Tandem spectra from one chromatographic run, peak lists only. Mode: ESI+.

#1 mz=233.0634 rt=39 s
strong (>30%): 233.0635
medium (5-30%): 120.0809 86.0965 98.0601 215.1033 156.0654 114.0552 84.0810 197.1285 170.0815 84.0446 126.0549 165.1026 96.0807 124.0760 183.1125 141.1022
weak (<5%): 102.0549

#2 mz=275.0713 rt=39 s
strong (>30%): 139.0156
medium (5-30%): 275.0734 213.0522 98.9843 80.9481 257.1315
weak (<5%): 84.0811 240.1961 141.1020 136.0755 258.1448 111.0442 260.1009 110.0601 120.0808

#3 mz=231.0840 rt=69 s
strong (>30%): 231.0839
medium (5-30%): 202.1229 213.1232
weak (<5%): 128.0707 140.0708 84.0445 126.0550 98.0602 111.0442 83.0494 97.0286 112.0758 171.1130 199.1083 113.0597 102.0551 171.0773 99.0441

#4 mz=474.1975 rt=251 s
strong (>30%): 421.1570 439.1738 439.1221 375.1456 361.1296 393.1616 389.1260 393.1106 474.1935 343.1190 347.1133 421.1100 315.1240 403.1385 361.0923 407.1418 333.0979 273.1134

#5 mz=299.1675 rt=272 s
strong (>30%): 299.1680
medium (5-30%): 282.1338 237.1121 221.0810 209.1172 81.0700 147.1169 93.0700 95.0856 173.1326 107.0855 197.0475 175.0756 193.0858 109.0649 119.0855 163.0754 135.0805

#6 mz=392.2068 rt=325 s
strong (>30%): 392.2065
medium (5-30%): 111.0441 279.1230 149.0234 155.0705 289.1073 101.0598 297.1331 325.1280 307.1175 95.0491 339.1444 247.0963 249.1486 190.1227 219.1016 218.1178 167.0704

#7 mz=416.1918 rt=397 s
strong (>30%): 321.1335 349.1280 381.1540 367.1390 289.1072 303.1231 307.1178 275.1278 261.1124 243.1019 335.1490 271.0968 247.0966 331.1176 215.1071 353.1598 93.0700 349.1652

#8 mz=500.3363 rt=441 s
strong (>30%): 500.3395 482.3268
medium (5-30%): 465.2224 95.0492 109.0648 405.1489 137.0601 433.1956 373.1671 105.0699 387.1841 464.3178 135.0806 355.1556 327.1605 93.0699 313.1083 131.0857

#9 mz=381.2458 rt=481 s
strong (>30%): 381.2463
medium (5-30%): 93.0699 81.0701 177.1275 105.0700 121.1012 121.0649 95.0856 133.1013 145.1013 107.0856 79.0545 109.0649 119.0856 123.0804 131.0856 157.1014 331.1543

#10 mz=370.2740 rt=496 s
strong (>30%): 370.2743
medium (5-30%): 341.2476 181.1223 335.1855 148.1120 145.1012 321.1331 119.0855 309.2214 303.1591 185.1325 183.1167 159.1168 171.1167 275.1277 197.1325 321.1696 257.1534

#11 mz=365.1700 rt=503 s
strong (>30%): 365.1669 265.0817
medium (5-30%): 146.9818 247.0710 287.1629 347.1841 315.1575 255.1367 333.1685 121.0286 107.0856 273.1111 157.1006 199.1121 269.1524 227.1429 109.0649 227.1076

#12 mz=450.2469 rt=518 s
strong (>30%): 450.2478
medium (5-30%): 415.2157 135.0804 107.0855 93.0700 95.0857 198.0763 109.0648 145.1010 81.0700 401.2054 355.1919 119.0856 112.1122 95.0493 123.0806 383.1896 105.0699

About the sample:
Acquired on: Q Exactive
Study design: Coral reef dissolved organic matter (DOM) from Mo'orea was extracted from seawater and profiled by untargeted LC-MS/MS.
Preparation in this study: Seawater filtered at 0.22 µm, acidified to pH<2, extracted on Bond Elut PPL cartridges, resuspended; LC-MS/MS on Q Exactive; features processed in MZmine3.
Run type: standard
Method: Q Exactive LC-MS/MS, PPL extract
Study: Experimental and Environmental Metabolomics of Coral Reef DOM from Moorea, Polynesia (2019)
